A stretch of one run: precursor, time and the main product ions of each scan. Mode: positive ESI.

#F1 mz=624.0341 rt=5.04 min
|MZ|int|
|:---|:---|
|622.029|100|
|540.005|16|
|477.987|7|
|558.016|6|
|393.970|4|
|624.031|3|
|455.987|3|
|475.993|3|
|331.955|3|
|413.978|2|
|415.972|2|
|541.008|2|
|289.946|2|
|353.958|1|
|291.939|1|
|457.982|1|
|351.961|1|
|290.927|1|
|287.948|1|
|333.952|1|

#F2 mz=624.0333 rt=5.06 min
|MZ|int|
|:---|:---|
|622.028|100|
|540.005|15|
|477.989|7|
|558.014|5|
|475.992|5|
|393.971|4|
|624.032|3|
|413.976|3|
|455.988|2|
|289.945|2|
|331.956|2|
|541.006|2|
|415.972|2|
|309.954|2|
|559.013|1|
|290.930|1|
|291.939|1|
|353.958|1|
|125.994|1|
|351.961|1|
|269.937|1|
|287.950|1|

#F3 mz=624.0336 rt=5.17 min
|MZ|int|
|:---|:---|
|622.028|100|
|540.005|17|
|477.991|7|
|558.014|5|
|393.970|5|
|475.993|4|
|455.987|4|
|624.033|4|
|413.977|3|
|541.006|3|
|331.954|3|
|415.973|3|
|478.990|2|
|290.928|1|
|351.961|1|
|289.944|1|
|309.951|1|
|269.939|1|
|125.993|1|
|333.950|1|
|274.935|1|
|457.985|1|

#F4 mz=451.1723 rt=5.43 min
|MZ|int|
|:---|:---|
|451.171|100|
|311.258|14|
|184.075|13|
|282.278|13|
|141.856|10|
|289.140|10|
|301.008|10|
|162.922|10|
|313.279|10|
|395.204|9|
|323.227|8|
|339.245|8|
|163.069|8|
|262.874|8|
|319.912|8|
|426.199|8|
|110.069|8|
|195.971|8|
|210.065|8|
|141.024|8|
|334.808|8|
|146.980|8|

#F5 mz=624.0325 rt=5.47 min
|MZ|int|
|:---|:---|
|622.029|100|
|540.006|14|
|558.015|7|
|477.988|7|
|475.992|5|
|455.986|4|
|624.031|4|
|413.978|3|
|393.972|3|
|415.970|3|
|331.952|2|
|351.960|2|
|269.936|2|
|541.009|2|
|395.965|2|
|267.942|1|
|125.992|1|
|287.946|1|
|333.950|1|
|289.943|1|

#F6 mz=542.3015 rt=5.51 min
|MZ|int|
|:---|:---|
|146.978|100|
|337.262|64|
|483.230|56|
|542.300|18|
|484.232|15|
|338.267|14|
|240.093|8|
|359.241|8|
|184.068|6|
|104.104|5|
|123.113|4|
|147.979|4|
|181.022|4|
|109.099|4|
|95.082|3|
|337.192|3|
|485.237|3|
|121.098|2|
|147.111|2|
|162.942|2|
|110.101|2|
|133.097|2|

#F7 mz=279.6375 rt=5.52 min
|MZ|int|
|:---|:---|
|184.067|100|
|124.997|57|
|162.942|36|
|180.952|33|
|154.936|26|
|166.057|26|
|118.918|26|
|181.019|24|
|240.092|24|
|104.105|23|
|98.982|20|
|136.928|20|
|112.988|16|
|110.973|15|
|198.961|13|
|139.026|11|
|264.259|11|
|252.259|10|
|239.087|9|
|192.952|8|
|199.969|8|
|153.018|8|

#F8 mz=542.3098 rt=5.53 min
|MZ|int|
|:---|:---|
|146.980|100|
|337.267|74|
|483.237|71|
|542.307|26|
|338.270|18|
|484.238|14|
|184.070|14|
|147.982|10|
|359.249|8|
|240.094|7|
|339.272|6|
|485.241|5|
|104.106|4|
|123.113|4|
|164.991|4|
|124.997|3|
|161.130|3|
|474.189|3|
|147.115|3|
|135.114|3|
|121.099|3|
|119.084|3|

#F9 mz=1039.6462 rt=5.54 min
|MZ|int|
|:---|:---|
|184.070|100|
|520.327|45|
|521.328|12|
|542.308|10|
|185.074|6|
|1039.642|5|
|483.235|4|
|186.074|3|
|124.997|2|
|502.318|2|
|337.270|2|
|361.264|2|
|198.086|2|
|146.981|2|
|503.318|1|
|543.315|1|
|522.335|1|
|104.105|1|
|484.247|1|
|996.181|1|
|534.336|1|
|308.065|1|

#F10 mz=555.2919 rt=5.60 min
|MZ|int|
|:---|:---|
|184.075|100|
|503.182|49|
|155.011|37|
|313.273|28|
|385.277|27|
|337.214|27|
|367.191|26|
|473.197|23|
|456.185|22|
|419.381|21|
|401.717|17|
|100.945|16|
|292.143|16|
|361.295|16|
|312.268|16|
|178.033|15|
|375.653|15|
|98.987|15|
|131.084|15|
|151.068|15|
|146.989|15|
|198.086|15|

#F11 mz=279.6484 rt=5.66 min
|MZ|int|
|:---|:---|
|184.074|100|
|162.949|81|
|104.108|65|
|136.932|60|
|118.923|52|
|125.001|42|
|112.992|33|
|180.959|32|
|198.968|30|
|210.972|22|
|172.956|19|
|192.960|18|
|135.926|18|
|163.951|16|
|185.079|15|
|138.939|15|
|154.943|15|
|224.103|14|
|240.095|14|
|110.978|14|
|139.033|14|
|105.116|14|

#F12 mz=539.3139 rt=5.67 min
|MZ|int|
|:---|:---|
|483.249|100|
|104.109|32|
|146.984|20|
|337.274|15|
|484.250|13|
|502.329|11|
|184.076|11|
|539.314|7|
|473.201|6|
|503.336|6|
|371.684|6|
|509.778|5|
|499.213|5|
|455.189|5|
|162.950|4|
|338.279|4|
|319.195|4|
|296.057|3|
|474.196|3|
|337.204|3|
|105.111|3|
|338.205|3|

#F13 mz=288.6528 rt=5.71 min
|MZ|int|
|:---|:---|
|136.932|100|
|154.942|76|
|192.957|41|
|210.967|24|
|118.921|23|
|172.951|18|
|256.021|14|
|213.980|14|
|197.991|14|
|162.949|13|
|238.086|13|
|259.184|12|
|211.103|11|
|134.077|11|
|138.921|11|
|182.039|11|
|211.962|11|
|194.105|10|
|228.990|10|
|166.067|10|
|182.930|10|
|197.094|10|

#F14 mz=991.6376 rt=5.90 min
|MZ|int|
|:---|:---|
|496.325|100|
|497.327|25|
|184.069|23|
|991.638|13|
|104.105|11|
|478.313|5|
|498.329|4|
|479.316|1|
|510.337|1|
|599.418|1|

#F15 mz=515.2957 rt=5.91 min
|MZ|int|
|:---|:---|
|459.233|100|
|104.105|47|
|313.264|26|
|146.978|17|
|478.313|10|
|460.236|10|
|184.068|6|
|162.942|5|
|515.295|4|
|314.267|3|
|485.760|3|
|198.963|3|
|240.093|3|
|163.010|3|
|449.183|3|
|180.951|3|
|479.317|2|
|334.949|2|
|415.209|2|
|478.245|2|
|176.988|2|
|437.183|2|

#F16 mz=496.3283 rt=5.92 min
|MZ|int|
|:---|:---|
|184.071|100|
|104.106|43|
|496.325|28|
|124.997|20|
|313.264|14|
|185.072|13|
|478.313|10|
|258.102|7|
|166.059|6|
|105.108|3|
|479.316|2|
|314.268|2|
|186.073|2|
|419.242|1|
|181.021|1|
|163.011|1|

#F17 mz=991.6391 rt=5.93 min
|MZ|int|
|:---|:---|
|496.325|100|
|497.327|26|
|184.069|25|
|104.105|12|
|991.637|10|
|478.313|5|
|498.329|4|
|479.315|2|
|185.071|1|
|510.338|1|
|599.418|1|

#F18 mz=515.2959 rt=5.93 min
|MZ|int|
|:---|:---|
|459.233|100|
|104.105|50|
|313.263|27|
|146.978|21|
|460.236|11|
|478.311|11|
|180.952|7|
|184.067|7|
|162.942|6|
|479.314|5|
|240.093|5|
|515.296|5|
|449.181|5|
|485.757|4|
|415.206|4|
|334.950|4|
|316.939|3|
|419.240|3|
|314.265|3|
|136.928|3|
|198.963|3|
|479.249|3|

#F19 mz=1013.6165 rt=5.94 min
|MZ|int|
|:---|:---|
|518.304|100|
|459.233|45|
|104.105|41|
|519.306|37|
|1013.615|15|
|460.235|10|
|496.322|9|
|520.309|7|
|184.068|6|
|510.336|5|
|105.108|4|
|515.294|3|
|461.237|3|
|1011.118|3|
|511.339|3|
|515.798|2|
|198.084|2|
|146.977|2|
|1010.608|2|
|497.325|2|
|763.455|2|
|762.949|2|

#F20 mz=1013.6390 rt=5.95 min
|MZ|int|
|:---|:---|
|518.315|100|
|104.107|43|
|459.243|43|
|519.319|27|
|496.331|11|
|1013.645|10|
|460.248|9|
|520.323|7|
|497.337|6|
|184.073|5|
|515.304|5|
|510.356|5|
|461.250|4|
|105.110|4|
|146.982|4|
|521.323|4|
|478.324|3|
|498.348|3|
|763.487|3|
|136.947|3|
|762.979|3|
|485.479|2|

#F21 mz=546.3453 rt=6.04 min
|MZ|int|
|:---|:---|
|184.072|100|
|146.980|44|
|339.285|32|
|485.254|23|
|104.106|17|
|546.342|10|
|185.075|9|
|544.325|8|
|340.286|7|
|528.335|6|
|124.998|5|
|487.254|4|
|258.108|4|
|486.257|4|
|149.131|3|
|166.060|3|
|469.259|3|
|148.986|3|
|459.237|3|
|321.208|3|
|339.215|2|
|95.083|2|

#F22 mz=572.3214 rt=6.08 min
|MZ|int|
|:---|:---|
|184.070|100|
|124.998|11|
|389.302|10|
|185.073|10|
|322.253|4|
|203.177|3|
|286.093|3|
|133.098|3|
|173.020|2|
|186.074|2|
|475.202|2|
|104.107|2|
|390.302|2|
|123.911|2|
|402.290|2|
|492.167|2|
|109.031|2|
|510.254|2|
|185.137|2|
|93.078|2|
|145.048|2|
|236.067|2|

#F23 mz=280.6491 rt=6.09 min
|MZ|int|
|:---|:---|
|136.930|100|
|154.937|63|
|118.918|41|
|228.977|29|
|192.954|25|
|210.989|23|
|210.961|22|
|198.967|19|
|162.942|18|
|187.174|17|
|195.135|16|
|125.003|16|
|122.912|15|
|273.131|15|
|176.958|14|
|157.040|14|
|272.147|14|
|198.118|14|
|254.122|14|
|121.022|14|
|149.023|14|
|191.034|14|

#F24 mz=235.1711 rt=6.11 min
|MZ|int|
|:---|:---|
|235.170|100|
|179.108|98|
|180.111|15|
|219.138|11|
|163.077|7|
|107.050|5|
|123.046|5|
|220.142|3|
|177.092|3|
|164.080|2|
|135.083|2|
|135.044|2|
|95.050|1|
|192.111|1|
|108.054|1|
|205.121|1|
|91.056|1|
|133.069|1|
|191.146|1|
|115.056|1|
|121.107|1|

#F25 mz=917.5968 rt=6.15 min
|MZ|int|
|:---|:---|
|339.289|100|
|480.308|84|
|438.298|61|
|462.296|25|
|481.311|23|
|340.293|18|
|266.285|15|
|439.300|12|
|284.295|10|
|420.285|10|
|216.064|8|
|419.257|8|
|155.012|7|
|308.295|7|
|463.299|6|
|482.316|4|
|364.262|3|
|198.052|3|
|267.287|3|
|265.254|3|
|341.298|3|
|421.289|2|

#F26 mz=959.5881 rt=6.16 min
|MZ|int|
|:---|:---|
|480.299|100|
|339.283|100|
|462.288|29|
|481.301|24|
|340.286|24|
|522.344|10|
|419.246|8|
|308.289|7|
|216.060|6|
|463.289|6|
|482.304|5|
|341.287|4|
|155.009|3|
|309.293|2|
|265.248|2|
|198.049|2|
|523.348|2|
|184.070|2|
|420.249|2|
|104.109|1|
|464.296|1|
|438.288|1|

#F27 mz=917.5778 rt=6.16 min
|MZ|int|
|:---|:---|
|339.282|100|
|480.298|85|
|438.288|60|
|462.289|23|
|340.285|21|
|481.302|17|
|439.291|17|
|266.279|16|
|284.289|14|
|216.060|10|
|420.278|10|
|308.289|9|
|198.049|6|
|155.006|6|
|463.292|6|
|419.251|4|
|285.294|4|
|341.286|4|
|482.305|4|
|267.285|3|
|440.296|3|
|173.020|3|

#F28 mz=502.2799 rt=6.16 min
|MZ|int|
|:---|:---|
|459.239|100|
|339.282|37|
|460.241|27|
|441.228|23|
|475.202|16|
|194.999|11|
|457.191|10|
|340.285|9|
|120.966|9|
|308.938|9|
|361.265|9|
|461.241|6|
|109.103|5|
|502.280|5|
|290.928|5|
|379.273|5|
|419.185|4|
|104.102|4|
|192.954|4|
|458.194|4|
|339.220|4|
|210.964|4|

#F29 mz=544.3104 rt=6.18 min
|MZ|int|
|:---|:---|
|485.239|100|
|104.103|32|
|146.975|27|
|486.242|20|
|339.273|18|
|544.309|13|
|340.273|6|
|184.066|5|
|441.212|3|
|487.245|3|
|504.319|3|
|105.108|3|
|488.249|2|
|341.279|2|
|278.923|2|
|240.088|2|
|475.193|2|
|109.098|2|
|334.943|2|
|361.255|2|
|180.946|2|
|221.008|2|

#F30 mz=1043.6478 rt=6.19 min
|MZ|int|
|:---|:---|
|522.329|100|
|523.332|30|
|184.066|21|
|104.104|14|
|1043.649|13|
|524.333|6|
|504.320|5|
|185.069|3|
|536.344|3|
|625.422|2|
|544.308|2|
|505.321|2|
|258.100|1|
|105.106|1|

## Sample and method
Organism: Homo sapiens
Instrument: maXis
Preparation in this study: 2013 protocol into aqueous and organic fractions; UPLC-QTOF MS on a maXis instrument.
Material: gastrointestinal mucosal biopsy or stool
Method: organic extract, maXis
Study: Human dataset
